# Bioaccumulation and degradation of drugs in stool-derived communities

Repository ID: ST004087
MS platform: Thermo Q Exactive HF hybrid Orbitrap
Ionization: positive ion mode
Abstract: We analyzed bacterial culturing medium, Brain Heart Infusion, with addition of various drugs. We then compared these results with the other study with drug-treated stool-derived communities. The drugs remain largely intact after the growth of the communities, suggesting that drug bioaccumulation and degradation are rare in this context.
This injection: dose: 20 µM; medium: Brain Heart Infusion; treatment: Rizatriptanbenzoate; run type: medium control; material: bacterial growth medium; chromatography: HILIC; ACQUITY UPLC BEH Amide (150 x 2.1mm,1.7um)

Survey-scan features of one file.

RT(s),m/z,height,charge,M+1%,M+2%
143,87.0939,1.6e6,-,-,-
143,131.6776,1.5e6,-,-,-
143,839.4492,1.4e6,-,-,-
143,539.3193,8.8e5,-,-,-
143,102.0553,8.4e5,-,-,-
143,347.2369,8.1e5,-,-,-
143,102.0916,7.5e5,-,-,-
143,80.0499,7.0e5,-,-,-
143,260.0535,6.9e5,-,-,-
143,313.1275,4.7e6,-,-,-
143,320.1638,4.5e6,-,-,-
143,275.1715,4.2e6,-,-,-
143,329.1821,4.1e6,-,-,-
143,326.2076,3.2e6,-,-,-
143,614.3062,2.1e6,-,-,-
143,617.3296,1.7e6,-,-,-
143,547.2971,1.4e6,-,-,-
143,130.0866,1.3e6,-,-,-
143,591.2539,1.2e6,-,-,-
144,553.2983,3.6e6,-,-,-
144,281.1497,2.1e6,-,-,-
144,821.4394,2.0e6,-,-,-
144,318.2026,2.0e6,-,-,-
144,249.1269,4.7e6,-,-,-
144,257.1474,4.5e6,-,-,-
144,140.0683,2.2e6,-,-,-
144,236.1624,2.1e6,-,-,-
144,462.3038,4.8e6,-,-,-
144,117.7280,4.5e6,-,-,-
144,443.2864,3.2e6,-,-,-
144,302.5207,1.2e6,-,-,-
144,182.0926,9.8e5,-,-,-
145,527.3192,1.4e6,-,-,-
145,292.1656,3.5e6,-,-,-
145,62.0606,3.5e6,-,-,-
145,70.0657,2.7e6,-,-,-
145,371.1930,1.5e6,-,-,-
145,102.1281,1.4e6,-,-,-
146,635.3404,4.6e6,1,35,-
146,326.1478,3.2e6,-,-,-
